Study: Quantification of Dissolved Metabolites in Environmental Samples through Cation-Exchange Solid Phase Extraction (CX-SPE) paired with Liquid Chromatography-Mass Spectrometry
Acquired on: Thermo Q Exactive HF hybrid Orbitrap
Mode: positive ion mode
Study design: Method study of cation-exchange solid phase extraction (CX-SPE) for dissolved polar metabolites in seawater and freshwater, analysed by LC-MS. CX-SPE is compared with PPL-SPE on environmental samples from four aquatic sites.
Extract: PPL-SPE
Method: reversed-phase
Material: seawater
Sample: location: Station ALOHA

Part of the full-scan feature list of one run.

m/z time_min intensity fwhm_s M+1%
130.050 0.81 2.7e5 3 -
432.029 0.81 2.6e5 3 -
140.107 0.81 1.9e5 5 -
516.969 0.81 1.7e5 3 -
171.063 0.81 1.7e5 8 -
338.181 0.81 1.4e5 5 -
374.041 0.81 1.4e5 3 -
443.013 0.81 1.1e5 2 -
152.042 0.81 9.6e4 7 -
222.920 0.81 9.5e4 6 -
126.990 0.81 8.6e4 9 -
179.037 0.81 8.0e4 5 -
437.008 0.81 7.9e4 3 -
252.516 0.81 7.8e4 2 -
179.068 0.81 6.9e4 3 -
364.040 0.81 6.3e4 2 -
352.059 0.82 4.9e5 3 -
217.535 0.82 4.7e5 3 -
225.523 0.82 3.6e5 3 18
216.518 0.82 3.4e5 3 -
473.005 0.82 2.9e5 3 -
254.160 0.82 1.5e5 7 -
190.979 0.82 1.4e5 9 -
494.975 0.82 1.3e5 2 -
705.104 0.82 1.0e5 2 -
218.533 0.82 9.8e4 2 -
169.122 0.82 9.4e4 9 -
391.011 0.82 8.5e4 2 -
510.952 0.82 6.8e4 2 -
209.154 0.82 6.7e4 6 -
183.965 0.82 5.9e4 4 -
262.888 0.82 2.3e5 6 -
180.575 0.82 1.3e5 3 -
472.993 0.82 1.0e5 3 -
139.988 0.82 8.1e4 7 -
155.082 0.83 2.7e5 4 -
204.995 0.83 9.7e4 4 -
149.953 0.83 7.9e4 7 -
136.062 0.83 7.9e4 2 -
99.513 0.83 7.3e4 4 -
